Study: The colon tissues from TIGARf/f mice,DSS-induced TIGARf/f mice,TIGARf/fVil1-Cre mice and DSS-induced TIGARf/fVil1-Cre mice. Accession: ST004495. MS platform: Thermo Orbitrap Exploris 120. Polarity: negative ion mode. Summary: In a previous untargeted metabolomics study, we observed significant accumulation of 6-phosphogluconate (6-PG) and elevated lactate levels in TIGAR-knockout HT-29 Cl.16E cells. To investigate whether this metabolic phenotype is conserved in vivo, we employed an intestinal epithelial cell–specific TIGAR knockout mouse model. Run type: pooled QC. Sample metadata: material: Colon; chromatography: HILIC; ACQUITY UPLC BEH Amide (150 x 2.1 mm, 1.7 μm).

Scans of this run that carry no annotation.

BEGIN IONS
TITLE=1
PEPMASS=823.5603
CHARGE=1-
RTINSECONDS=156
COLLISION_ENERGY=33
78.959 8
201.070 5
202.079 100
203.086 46
255.233 16
279.234 16
303.233 34
305.249 6
766.537 28
823.561 83
END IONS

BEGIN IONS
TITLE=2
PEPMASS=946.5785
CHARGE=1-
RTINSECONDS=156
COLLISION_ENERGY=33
59.014 60
61.988 10
141.017 65
162.940 4
202.079 100
203.087 50
END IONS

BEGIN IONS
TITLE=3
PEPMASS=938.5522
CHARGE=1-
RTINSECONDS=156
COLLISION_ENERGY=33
59.014 20
61.989 7
156.991 14
183.066 5
202.079 100
203.087 56
840.572 6
END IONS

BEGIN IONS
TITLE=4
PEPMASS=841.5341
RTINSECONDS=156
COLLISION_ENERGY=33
59.014 50
61.988 41
78.959 24
168.043 9
202.079 46
203.086 25
224.070 6
253.217 9
255.232 37
256.236 22
259.244 7
279.233 40
280.236 24
303.233 64
304.236 45
305.248 17
306.253 12
480.311 4
766.538 8
767.541 100
END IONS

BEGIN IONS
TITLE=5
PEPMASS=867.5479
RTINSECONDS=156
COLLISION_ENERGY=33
59.014 20
61.988 100
78.959 10
168.044 6
202.079 85
203.087 44
255.234 6
279.234 9
280.237 4
281.249 15
282.253 7
303.232 24
304.237 15
305.248 15
306.252 10
329.249 6
793.555 39
END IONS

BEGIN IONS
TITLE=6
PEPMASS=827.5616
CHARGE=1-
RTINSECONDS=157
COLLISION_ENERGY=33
59.014 14
61.988 23
78.959 6
202.079 100
203.086 50
279.233 7
281.248 6
303.233 19
304.237 13
305.248 7
753.535 20
END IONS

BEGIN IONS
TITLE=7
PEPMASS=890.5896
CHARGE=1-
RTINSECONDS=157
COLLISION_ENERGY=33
59.014 13
78.959 5
201.071 6
202.079 100
203.086 57
279.236 5
281.248 11
303.234 8
305.253 4
327.233 7
816.553 16
890.585 8
END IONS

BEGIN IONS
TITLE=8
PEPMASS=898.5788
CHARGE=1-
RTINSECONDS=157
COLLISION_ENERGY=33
59.014 87
61.988 13
116.928 30
116.972 30
141.017 100
202.079 91
203.087 40
279.234 4
END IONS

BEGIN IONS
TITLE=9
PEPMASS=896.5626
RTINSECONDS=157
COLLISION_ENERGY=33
59.014 74
61.989 13
116.929 5
116.972 8
141.017 84
202.079 100
203.087 52
896.565 5
END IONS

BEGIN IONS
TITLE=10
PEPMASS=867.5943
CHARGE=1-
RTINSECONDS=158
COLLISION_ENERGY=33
59.014 33
61.988 49
78.959 15
168.043 7
202.079 100
203.087 54
255.234 10
279.234 13
281.248 26
283.265 18
303.233 41
305.248 49
307.265 6
331.265 14
794.387 4
794.568 56
END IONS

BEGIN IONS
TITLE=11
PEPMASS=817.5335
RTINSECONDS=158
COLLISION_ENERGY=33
59.014 23
61.988 100
78.959 13
168.043 5
202.079 59
203.086 30
253.218 17
254.220 10
255.233 36
256.236 18
279.233 70
280.237 44
281.249 16
282.252 13
303.233 8
304.237 5
742.535 5
743.541 75
767.549 17
END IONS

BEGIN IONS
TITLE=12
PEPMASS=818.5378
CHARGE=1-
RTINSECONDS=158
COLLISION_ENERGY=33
59.014 24
61.988 76
78.959 18
168.043 8
202.079 100
203.086 49
224.069 5
253.217 11
255.233 53
256.237 11
279.233 46
280.236 21
281.248 80
282.252 5
303.234 11
305.248 19
744.553 68
766.539 11
768.551 28
END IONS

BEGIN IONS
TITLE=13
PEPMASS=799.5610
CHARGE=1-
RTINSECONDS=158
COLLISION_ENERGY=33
61.988 4
201.070 6
202.079 100
203.086 46
253.217 5
255.233 7
279.233 15
742.535 10
799.560 36
END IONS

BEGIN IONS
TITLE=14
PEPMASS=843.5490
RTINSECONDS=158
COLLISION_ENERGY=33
59.014 11
61.988 100
78.959 6
202.079 22
203.087 12
255.233 8
256.237 5
279.233 18
280.237 10
281.248 9
282.252 5
305.248 17
306.252 12
769.555 27
END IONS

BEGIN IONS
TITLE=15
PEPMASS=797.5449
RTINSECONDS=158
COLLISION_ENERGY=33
61.988 6
201.071 8
202.079 100
203.086 51
253.218 7
277.217 7
279.233 13
740.523 9
797.542 35
END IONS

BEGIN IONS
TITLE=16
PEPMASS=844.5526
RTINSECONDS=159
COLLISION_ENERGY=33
59.014 16
61.988 100
78.959 7
202.079 57
203.086 31
255.233 6
279.233 27
280.237 9
281.248 32
282.253 4
283.264 7
303.234 4
305.249 8
306.252 10
307.260 5
770.564 30
END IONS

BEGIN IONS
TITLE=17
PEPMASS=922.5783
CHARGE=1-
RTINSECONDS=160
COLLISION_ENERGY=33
59.014 83
141.017 100
202.079 45
203.086 25
END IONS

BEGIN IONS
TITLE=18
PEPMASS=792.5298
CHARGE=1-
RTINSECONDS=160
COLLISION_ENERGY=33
61.988 18
78.959 9
202.079 100
203.086 58
253.216 14
255.233 20
279.233 45
281.247 16
303.234 11
718.530 7
740.517 7
742.538 28
END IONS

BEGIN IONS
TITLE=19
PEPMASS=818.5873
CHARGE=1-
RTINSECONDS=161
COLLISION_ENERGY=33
61.988 78
201.072 5
202.079 100
203.087 52
END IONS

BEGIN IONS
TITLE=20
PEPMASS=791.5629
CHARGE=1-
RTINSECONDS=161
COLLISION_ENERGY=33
59.014 11
61.988 46
78.959 9
201.070 4
202.079 100
203.086 52
253.216 28
254.221 20
255.232 18
256.237 12
277.219 4
279.234 11
717.525 29
741.538 6
END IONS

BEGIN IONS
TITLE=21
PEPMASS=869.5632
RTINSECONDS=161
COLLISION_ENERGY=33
59.014 20
61.988 100
78.959 9
141.017 5
202.079 92
202.103 4
203.087 48
255.234 4
279.232 7
281.248 6
283.266 6
284.266 5
303.233 18
304.237 10
305.250 10
306.252 7
795.577 23
END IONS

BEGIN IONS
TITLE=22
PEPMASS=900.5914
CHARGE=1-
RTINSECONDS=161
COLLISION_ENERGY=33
59.014 16
61.988 79
116.972 9
118.970 4
119.947 22
119.976 12
141.017 21
143.992 42
202.079 100
203.086 51
END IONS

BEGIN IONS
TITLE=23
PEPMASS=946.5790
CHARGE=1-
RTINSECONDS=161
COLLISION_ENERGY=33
59.014 68
61.989 14
141.017 73
202.079 100
203.087 61
217.003 9
END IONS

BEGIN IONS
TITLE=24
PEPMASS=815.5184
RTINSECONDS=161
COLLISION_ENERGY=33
59.014 37
61.988 56
78.959 17
168.043 8
202.079 87
203.087 52
227.203 4
253.217 36
254.222 18
255.234 13
256.236 7
277.217 26
278.220 16
279.233 78
280.237 46
281.249 4
305.249 10
306.252 9
740.522 7
741.528 100
742.543 11
END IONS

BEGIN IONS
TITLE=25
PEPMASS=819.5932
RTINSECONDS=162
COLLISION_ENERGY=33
59.014 5
61.988 100
202.079 30
203.087 15
255.233 7
256.235 5
279.234 5
281.248 13
282.252 7
745.555 13
END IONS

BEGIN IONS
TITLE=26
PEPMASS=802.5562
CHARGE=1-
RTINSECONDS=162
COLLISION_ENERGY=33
59.014 18
78.959 6
202.079 100
203.087 55
241.217 16
253.217 10
255.232 10
279.232 48
281.250 6
728.531 28
END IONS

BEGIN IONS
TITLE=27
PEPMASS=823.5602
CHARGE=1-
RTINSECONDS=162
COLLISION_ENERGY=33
59.014 5
61.988 15
78.959 7
202.079 100
203.087 61
255.233 13
279.234 14
303.234 25
305.249 7
766.537 27
823.561 63
END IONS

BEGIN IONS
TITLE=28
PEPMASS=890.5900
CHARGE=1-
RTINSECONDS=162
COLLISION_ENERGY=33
59.014 8
61.988 10
135.046 6
202.079 100
203.086 57
279.233 6
281.249 10
327.233 6
816.543 16
890.593 8
END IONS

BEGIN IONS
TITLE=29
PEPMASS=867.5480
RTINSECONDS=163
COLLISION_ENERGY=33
59.014 23
61.988 100
78.959 12
168.043 5
202.079 85
203.086 43
281.249 16
282.253 12
303.233 31
304.235 15
305.248 6
793.557 41
END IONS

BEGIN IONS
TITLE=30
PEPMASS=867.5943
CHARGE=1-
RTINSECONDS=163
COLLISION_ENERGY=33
59.014 31
61.988 75
78.959 19
141.017 10
168.043 8
202.079 100
203.087 53
255.234 6
279.234 8
281.248 22
282.254 6
283.264 22
303.233 52
304.238 10
305.249 36
307.260 4
331.265 9
428.803 4
495.897 4
794.567 47
END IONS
